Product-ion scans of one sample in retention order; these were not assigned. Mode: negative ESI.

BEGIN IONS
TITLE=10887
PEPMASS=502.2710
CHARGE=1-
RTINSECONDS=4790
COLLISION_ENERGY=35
277.194 3
304.765 3
448.355 1
452.355 100
456.209 1
466.199 3
484.221 1
END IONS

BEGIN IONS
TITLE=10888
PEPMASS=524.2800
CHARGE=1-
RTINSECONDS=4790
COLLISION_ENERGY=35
152.915 3
196.141 6
214.198 6
229.051 2
283.339 62
287.065 3
295.251 3
327.292 100
404.293 2
437.367 48
456.132 2
464.517 2
468.009 2
470.315 3
480.410 7
486.325 13
488.185 17
506.112 9
END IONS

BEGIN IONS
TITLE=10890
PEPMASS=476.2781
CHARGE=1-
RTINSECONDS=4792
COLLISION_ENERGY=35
214.123 1
279.256 100
END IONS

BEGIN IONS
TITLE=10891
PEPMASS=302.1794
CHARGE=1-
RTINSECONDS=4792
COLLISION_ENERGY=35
148.009 38
210.131 14
254.168 100
258.236 3
284.239 1
END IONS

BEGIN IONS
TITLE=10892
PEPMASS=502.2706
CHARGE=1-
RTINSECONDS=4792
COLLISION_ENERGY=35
277.313 2
303.329 1
304.309 6
305.348 23
452.364 100
466.095 3
484.227 2
END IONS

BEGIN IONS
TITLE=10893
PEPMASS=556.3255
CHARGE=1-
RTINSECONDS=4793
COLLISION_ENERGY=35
329.406 1
383.044 1
393.022 1
452.312 100
482.123 2
494.311 2
518.015 7
519.867 5
537.681 1
END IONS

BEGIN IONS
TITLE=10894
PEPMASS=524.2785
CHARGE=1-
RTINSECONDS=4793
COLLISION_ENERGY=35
191.229 3
196.017 2
214.098 2
251.197 2
266.336 2
283.327 82
327.321 100
393.208 3
425.408 2
437.373 40
448.410 2
449.716 3
462.460 3
464.478 2
478.396 2
486.217 15
488.202 19
505.539 2
END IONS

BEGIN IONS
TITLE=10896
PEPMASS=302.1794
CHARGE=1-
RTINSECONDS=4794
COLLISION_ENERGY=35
148.032 41
196.189 1
210.267 15
254.241 100
258.268 2
END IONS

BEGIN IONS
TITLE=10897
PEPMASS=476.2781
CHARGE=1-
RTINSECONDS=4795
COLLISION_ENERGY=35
214.058 2
279.284 100
440.013 1
END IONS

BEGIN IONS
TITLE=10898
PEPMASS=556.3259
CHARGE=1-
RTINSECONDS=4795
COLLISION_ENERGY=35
179.933 1
304.320 1
452.317 100
517.678 3
518.333 1
520.190 5
524.613 2
537.819 1
END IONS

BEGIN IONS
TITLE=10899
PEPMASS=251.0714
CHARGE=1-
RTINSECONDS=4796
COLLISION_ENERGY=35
82.999 1
96.867 4
106.062 2
160.823 14
191.122 1
204.968 2
207.021 20
209.133 14
214.886 50
215.758 1
217.220 1
222.130 5
223.219 23
223.912 2
233.163 3
234.955 2
236.146 2
251.074 100
END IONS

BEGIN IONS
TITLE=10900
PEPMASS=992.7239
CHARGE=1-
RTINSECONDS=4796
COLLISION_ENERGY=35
397.260 12
455.463 11
484.339 15
525.421 90
722.063 10
787.720 10
857.832 75
889.175 7
946.293 21
971.468 100
END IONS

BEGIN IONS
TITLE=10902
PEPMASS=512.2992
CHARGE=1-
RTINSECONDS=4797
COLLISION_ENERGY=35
452.324 100
END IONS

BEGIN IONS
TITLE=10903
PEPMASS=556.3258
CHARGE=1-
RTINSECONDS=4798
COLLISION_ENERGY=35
398.211 1
452.381 100
496.401 2
509.292 1
510.068 1
511.318 1
518.112 3
519.617 3
520.251 4
538.417 2
END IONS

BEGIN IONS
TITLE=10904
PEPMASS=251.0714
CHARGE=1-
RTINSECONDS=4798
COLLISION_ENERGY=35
86.935 11
136.008 2
149.118 13
152.961 3
167.219 2
182.831 4
206.240 7
207.017 41
208.068 30
209.191 16
212.783 4
214.931 72
216.047 9
222.152 23
223.076 14
233.172 10
233.940 9
251.075 100
END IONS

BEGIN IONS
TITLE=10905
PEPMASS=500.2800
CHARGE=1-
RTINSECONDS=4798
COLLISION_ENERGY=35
196.025 100
214.178 96
215.928 15
273.906 15
277.026 16
285.345 22
301.243 19
317.826 15
329.321 32
369.119 32
411.835 39
439.383 27
446.225 20
454.376 68
464.184 100
481.663 19
482.371 47
485.153 14
END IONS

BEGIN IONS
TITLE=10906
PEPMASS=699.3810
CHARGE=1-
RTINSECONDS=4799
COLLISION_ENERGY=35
253.046 2
272.993 2
277.208 1
397.227 17
415.307 1
452.325 3
475.411 2
531.369 1
534.328 2
536.468 4
537.188 1
551.299 3
578.262 2
582.460 3
626.957 2
652.703 25
653.324 100
655.131 4
END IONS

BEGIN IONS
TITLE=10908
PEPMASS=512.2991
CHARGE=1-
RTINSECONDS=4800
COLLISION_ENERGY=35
452.326 100
END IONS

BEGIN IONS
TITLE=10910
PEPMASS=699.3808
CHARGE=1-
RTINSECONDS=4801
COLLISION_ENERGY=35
297.896 1
388.666 1
397.241 12
412.301 1
415.086 1
423.408 1
452.666 1
583.862 1
613.139 2
638.473 2
649.674 2
652.624 9
653.292 100
681.426 2
END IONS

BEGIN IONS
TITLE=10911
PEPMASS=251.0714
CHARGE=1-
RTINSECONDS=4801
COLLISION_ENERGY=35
121.883 4
136.123 7
153.096 7
160.891 9
165.056 7
179.020 4
195.199 20
206.218 12
207.135 37
208.052 37
209.266 33
214.872 100
220.180 4
222.196 19
223.237 9
233.165 18
235.110 13
236.231 7
END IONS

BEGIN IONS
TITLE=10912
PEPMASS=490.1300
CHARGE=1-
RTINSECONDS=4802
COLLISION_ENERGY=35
452.217 2
454.193 100
455.130 2
END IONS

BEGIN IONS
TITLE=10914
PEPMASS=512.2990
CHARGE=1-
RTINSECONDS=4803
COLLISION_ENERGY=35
452.328 100
END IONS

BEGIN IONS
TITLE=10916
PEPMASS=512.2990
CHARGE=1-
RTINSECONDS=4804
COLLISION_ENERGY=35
452.440 51
453.348 100
END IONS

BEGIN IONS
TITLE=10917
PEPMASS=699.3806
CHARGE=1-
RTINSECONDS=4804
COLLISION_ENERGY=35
253.201 2
397.178 13
415.328 4
653.273 100
654.572 1
680.611 2
END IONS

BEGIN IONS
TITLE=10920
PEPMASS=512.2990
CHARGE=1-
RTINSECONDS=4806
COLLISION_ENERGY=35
452.412 68
453.356 100
END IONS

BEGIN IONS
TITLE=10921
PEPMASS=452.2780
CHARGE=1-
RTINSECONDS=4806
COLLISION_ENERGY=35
224.093 3
227.189 100
242.125 2
255.321 6
414.147 1
END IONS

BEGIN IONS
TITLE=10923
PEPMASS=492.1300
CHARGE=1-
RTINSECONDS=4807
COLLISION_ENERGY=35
446.130 2
453.296 1
454.216 43
455.366 10
456.239 100
457.363 1
470.347 1
END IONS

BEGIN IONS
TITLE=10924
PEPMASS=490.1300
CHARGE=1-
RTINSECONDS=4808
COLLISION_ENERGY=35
293.241 1
444.388 2
452.297 4
454.189 100
455.073 3
472.246 3
END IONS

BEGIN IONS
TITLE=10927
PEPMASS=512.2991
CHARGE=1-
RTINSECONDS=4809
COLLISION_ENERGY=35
452.498 39
453.428 100
END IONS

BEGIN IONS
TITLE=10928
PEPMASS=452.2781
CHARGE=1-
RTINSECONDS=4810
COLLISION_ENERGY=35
224.164 3
227.156 100
242.135 3
END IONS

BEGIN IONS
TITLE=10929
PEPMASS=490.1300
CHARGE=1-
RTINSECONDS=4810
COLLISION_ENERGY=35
200.788 1
292.364 2
443.912 1
451.980 3
454.212 100
455.178 3
END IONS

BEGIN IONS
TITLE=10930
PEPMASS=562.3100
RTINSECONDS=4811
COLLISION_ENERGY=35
501.171 1
502.445 100
525.863 2
END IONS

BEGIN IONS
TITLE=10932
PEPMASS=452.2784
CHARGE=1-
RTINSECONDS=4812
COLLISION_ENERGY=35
224.082 3
227.174 100
242.160 2
255.303 8
416.174 1
END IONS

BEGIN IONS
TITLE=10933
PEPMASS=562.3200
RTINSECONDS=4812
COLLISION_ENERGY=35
502.410 100
526.064 1
END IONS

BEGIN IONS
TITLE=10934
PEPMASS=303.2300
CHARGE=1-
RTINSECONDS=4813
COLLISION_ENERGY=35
135.178 1
137.097 1
147.980 3
148.862 4
179.052 1
205.201 13
211.110 2
223.269 2
224.158 1
253.124 1
254.223 3
255.272 27
259.259 100
267.159 2
267.877 1
283.131 3
END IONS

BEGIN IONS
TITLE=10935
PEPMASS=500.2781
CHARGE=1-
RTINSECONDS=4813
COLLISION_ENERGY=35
196.065 2
206.170 1
215.046 1
259.233 4
277.268 8
303.302 31
304.309 100
305.312 26
452.327 31
466.269 1
END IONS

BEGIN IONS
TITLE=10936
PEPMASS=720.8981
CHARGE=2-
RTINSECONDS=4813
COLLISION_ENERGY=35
255.097 5
290.224 67
291.178 5
365.614 5
371.191 7
493.337 6
494.336 5
581.219 100
582.138 8
641.889 7
660.265 5
684.879 6
699.338 14
711.936 13
860.602 67
861.428 23
1151.767 50
1152.632 8
END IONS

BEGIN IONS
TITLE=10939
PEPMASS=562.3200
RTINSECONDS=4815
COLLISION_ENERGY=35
502.343 100
503.075 1
516.198 1
525.992 1
END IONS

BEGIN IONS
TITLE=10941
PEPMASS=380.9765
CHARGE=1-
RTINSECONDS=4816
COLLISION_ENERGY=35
119.008 36
130.146 47
139.052 18
231.051 29
243.017 34
279.089 30
289.971 26
308.930 19
313.348 23
333.333 26
335.136 33
336.167 51
337.135 33
345.219 14
352.036 22
362.216 52
363.251 100
365.192 17
END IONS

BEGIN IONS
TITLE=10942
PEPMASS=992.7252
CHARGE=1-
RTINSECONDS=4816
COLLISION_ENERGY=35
560.297 86
600.926 28
713.465 100
946.165 70
956.768 87
END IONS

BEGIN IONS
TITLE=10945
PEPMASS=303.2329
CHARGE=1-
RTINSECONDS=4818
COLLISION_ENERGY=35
147.976 18
149.095 14
163.090 6
177.182 2
201.235 2
205.236 81
209.224 5
214.202 3
219.136 6
223.275 6
225.282 4
231.169 2
238.292 3
257.149 4
258.132 4
267.197 7
285.276 100
287.764 2
END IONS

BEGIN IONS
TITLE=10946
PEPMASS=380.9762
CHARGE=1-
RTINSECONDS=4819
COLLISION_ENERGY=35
118.948 56
130.071 36
153.086 25
168.944 81
231.077 89
308.142 26
309.319 27
313.387 24
320.037 36
324.321 23
335.292 30
336.168 34
337.155 65
342.369 40
344.044 26
345.083 72
362.356 50
363.335 100
END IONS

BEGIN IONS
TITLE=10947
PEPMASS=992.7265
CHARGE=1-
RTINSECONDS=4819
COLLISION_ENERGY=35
469.213 10
476.302 14
817.489 16
905.105 8
919.439 30
930.920 41
946.229 100
948.374 14
955.366 14
974.627 22
END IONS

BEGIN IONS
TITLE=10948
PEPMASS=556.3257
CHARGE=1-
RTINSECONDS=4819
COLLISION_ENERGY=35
241.220 1
271.302 1
377.321 1
383.124 2
432.426 1
452.410 100
453.387 1
464.162 1
482.510 2
484.146 3
496.365 10
504.711 1
518.109 2
519.358 2
520.169 9
521.343 1
526.515 1
END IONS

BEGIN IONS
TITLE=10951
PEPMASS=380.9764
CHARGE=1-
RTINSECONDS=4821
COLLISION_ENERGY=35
151.026 8
168.845 15
184.931 15
226.198 10
230.983 18
291.029 12
309.126 8
323.359 13
331.229 7
336.907 100
337.846 8
345.351 14
348.245 23
349.072 14
362.224 38
363.106 72
363.731 23
365.162 6
END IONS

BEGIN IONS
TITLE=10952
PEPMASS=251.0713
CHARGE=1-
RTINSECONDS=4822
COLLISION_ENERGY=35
111.041 3
135.978 4
149.130 3
154.144 3
160.848 13
166.200 4
188.849 5
195.154 10
205.082 19
207.124 66
208.182 33
209.200 35
214.965 100
222.147 9
223.208 31
224.091 8
233.196 40
233.961 9
END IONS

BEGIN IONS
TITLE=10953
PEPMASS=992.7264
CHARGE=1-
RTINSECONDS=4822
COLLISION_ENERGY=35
466.805 20
800.833 12
846.404 9
891.869 10
896.382 43
905.313 40
946.307 100
948.267 35
END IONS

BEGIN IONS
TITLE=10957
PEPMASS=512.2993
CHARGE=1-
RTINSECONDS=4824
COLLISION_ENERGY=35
452.314 100
END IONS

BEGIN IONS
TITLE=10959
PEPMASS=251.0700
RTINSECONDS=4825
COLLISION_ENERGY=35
149.014 10
165.174 6
167.167 4
183.092 19
191.087 5
192.950 8
197.158 7
204.913 8
207.169 61
208.125 35
209.123 20
212.859 6
214.938 100
220.854 9
222.119 6
223.100 40
233.142 24
234.837 5
END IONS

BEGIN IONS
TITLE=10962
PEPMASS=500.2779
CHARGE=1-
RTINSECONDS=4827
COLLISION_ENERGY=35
196.106 2
205.208 2
214.142 2
303.282 100
END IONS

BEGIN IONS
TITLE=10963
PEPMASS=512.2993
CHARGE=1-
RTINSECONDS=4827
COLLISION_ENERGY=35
452.324 100
END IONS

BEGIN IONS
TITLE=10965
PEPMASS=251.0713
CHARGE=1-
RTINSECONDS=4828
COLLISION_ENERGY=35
96.978 6
113.885 3
121.904 7
124.976 4
176.889 3
180.905 3
192.882 3
207.122 18
208.105 25
209.092 11
210.091 4
214.939 100
215.928 3
222.211 19
223.045 15
224.143 3
233.050 10
235.994 6
END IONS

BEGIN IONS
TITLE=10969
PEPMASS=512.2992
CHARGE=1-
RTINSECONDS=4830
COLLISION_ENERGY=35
452.316 100
END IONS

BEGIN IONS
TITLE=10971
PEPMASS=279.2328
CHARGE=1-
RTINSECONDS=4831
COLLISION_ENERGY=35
83.111 2
85.080 1
122.969 2
131.069 1
146.978 2
165.067 3
183.919 2
202.880 1
205.228 2
224.029 2
235.270 8
236.025 7
237.149 2
243.833 38
259.280 3
261.273 100
262.104 4
263.198 3
END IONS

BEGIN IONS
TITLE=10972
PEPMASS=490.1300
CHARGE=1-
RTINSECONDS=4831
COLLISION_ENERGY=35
292.363 1
452.266 4
454.250 100
471.307 1
472.419 1
END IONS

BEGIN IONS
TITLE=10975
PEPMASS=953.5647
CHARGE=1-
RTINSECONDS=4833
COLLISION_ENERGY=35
317.834 12
438.140 44
476.426 100
507.562 45
666.730 23
718.472 30
790.834 15
792.227 38
807.755 20
832.455 16
895.394 26
906.736 20
917.128 30
935.482 21
END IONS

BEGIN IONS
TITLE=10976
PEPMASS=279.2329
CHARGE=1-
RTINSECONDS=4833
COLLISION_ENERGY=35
136.944 2
142.936 1
165.086 2
182.020 1
210.983 1
217.162 1
233.158 5
234.762 2
236.928 7
238.251 1
243.214 6
243.869 37
259.287 8
261.240 100
262.008 4
END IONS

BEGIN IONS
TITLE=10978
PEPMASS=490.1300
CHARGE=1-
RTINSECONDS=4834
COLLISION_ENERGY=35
436.127 1
452.334 2
454.196 100
455.246 2
471.751 1
END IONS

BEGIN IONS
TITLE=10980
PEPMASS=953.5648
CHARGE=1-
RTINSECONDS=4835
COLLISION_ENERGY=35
476.181 100
505.456 14
560.604 19
574.146 55
629.208 28
745.880 24
769.382 25
772.257 11
773.399 31
779.093 20
787.022 8
818.539 22
824.622 46
862.624 15
884.797 36
916.625 37
917.432 95
935.681 31
END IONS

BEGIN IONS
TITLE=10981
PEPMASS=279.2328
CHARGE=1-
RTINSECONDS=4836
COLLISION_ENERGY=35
83.036 2
109.028 2
147.997 2
161.044 1
179.101 1
186.945 1
218.830 2
223.262 2
235.269 5
235.973 2
237.917 1
243.196 6
243.934 11
249.940 1
259.234 5
261.231 100
261.986 3
END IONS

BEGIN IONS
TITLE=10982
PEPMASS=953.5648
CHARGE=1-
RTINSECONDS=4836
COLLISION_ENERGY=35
455.707 23
477.388 27
545.388 16
554.227 16
585.143 10
660.197 46
721.263 22
728.215 36
792.741 28
799.350 25
823.573 37
867.570 25
875.690 25
890.126 27
908.612 100
910.713 52
936.454 37
END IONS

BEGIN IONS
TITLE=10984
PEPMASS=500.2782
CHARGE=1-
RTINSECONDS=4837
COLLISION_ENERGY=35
196.065 2
214.056 2
215.072 1
259.285 8
260.294 9
303.310 94
304.376 100
371.366 2
432.838 1
440.313 2
455.134 2
464.406 2
465.414 1
468.326 1
473.383 1
483.317 2
END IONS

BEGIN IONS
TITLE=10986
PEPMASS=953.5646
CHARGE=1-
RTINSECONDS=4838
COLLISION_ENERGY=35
348.132 7
476.236 100
592.544 39
669.342 32
674.274 8
719.664 22
733.766 23
755.879 6
784.655 6
809.705 18
832.564 21
862.677 13
890.769 7
914.274 27
917.579 18
END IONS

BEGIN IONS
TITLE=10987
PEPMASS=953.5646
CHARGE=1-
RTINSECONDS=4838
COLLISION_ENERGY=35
279.341 17
280.207 73
311.296 30
477.418 81
478.664 29
548.274 25
607.737 20
623.441 27
720.928 43
819.584 14
862.503 48
893.676 14
908.777 61
910.336 19
917.710 65
918.826 16
920.540 21
922.683 100
END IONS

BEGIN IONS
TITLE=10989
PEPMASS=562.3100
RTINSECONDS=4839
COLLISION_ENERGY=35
277.262 1
476.306 7
477.362 5
502.350 100
526.221 1
END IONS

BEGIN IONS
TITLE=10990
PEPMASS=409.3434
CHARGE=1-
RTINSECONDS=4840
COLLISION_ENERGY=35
145.087 100
196.055 2
218.181 1
265.104 1
311.091 1
329.401 1
331.689 2
351.302 2
365.418 14
372.947 2
374.317 2
379.366 1
389.328 2
391.329 21
END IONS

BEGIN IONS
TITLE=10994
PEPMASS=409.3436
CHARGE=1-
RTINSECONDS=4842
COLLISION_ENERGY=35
128.052 3
145.092 100
146.064 1
195.984 2
277.169 1
288.777 2
297.210 1
319.336 1
321.307 1
363.381 3
365.394 10
373.151 2
375.109 2
389.299 2
391.269 19
END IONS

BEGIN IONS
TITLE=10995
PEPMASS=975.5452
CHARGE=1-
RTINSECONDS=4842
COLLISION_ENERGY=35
279.343 13
368.786 1
476.414 100
565.453 2
887.348 1
914.325 1
929.237 2
943.890 1
957.123 1
END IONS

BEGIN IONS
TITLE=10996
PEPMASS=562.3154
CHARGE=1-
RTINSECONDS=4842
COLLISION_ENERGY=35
279.293 1
476.447 5
477.345 4
502.334 100
526.284 2
END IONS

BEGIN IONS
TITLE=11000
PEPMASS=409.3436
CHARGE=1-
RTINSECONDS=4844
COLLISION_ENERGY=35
145.066 100
146.151 1
152.849 1
176.926 1
196.099 2
221.871 1
255.781 1
263.150 1
337.082 1
362.780 2
366.843 3
373.076 2
389.266 3
390.865 1
END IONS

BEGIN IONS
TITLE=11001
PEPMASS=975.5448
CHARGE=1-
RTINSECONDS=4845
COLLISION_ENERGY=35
279.268 15
476.331 100
565.449 2
897.186 1
914.438 3
END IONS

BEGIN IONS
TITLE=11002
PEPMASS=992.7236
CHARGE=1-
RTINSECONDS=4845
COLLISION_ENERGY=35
305.052 17
476.441 49
477.696 57
492.801 17
534.411 37
682.000 12
686.107 27
712.289 100
730.367 13
731.372 14
844.048 54
946.343 47
948.941 31
957.167 23
971.295 63
END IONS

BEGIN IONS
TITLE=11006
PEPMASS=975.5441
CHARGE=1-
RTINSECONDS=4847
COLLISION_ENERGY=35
279.281 17
415.318 2
476.316 100
854.094 1
914.492 5
931.952 1
END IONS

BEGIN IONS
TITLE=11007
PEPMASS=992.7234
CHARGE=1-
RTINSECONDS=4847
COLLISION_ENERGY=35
435.427 19
476.327 100
477.456 56
689.236 14
739.301 32
860.085 40
861.200 17
919.536 19
924.261 48
945.801 40
946.529 34
972.200 15
END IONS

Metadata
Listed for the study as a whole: food metagenome, blank sample
Acquired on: LTQ-FT (Thermo Fisher Scientific)
Sample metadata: organism: food metagenome; food: Cheese (Parmesan)
Data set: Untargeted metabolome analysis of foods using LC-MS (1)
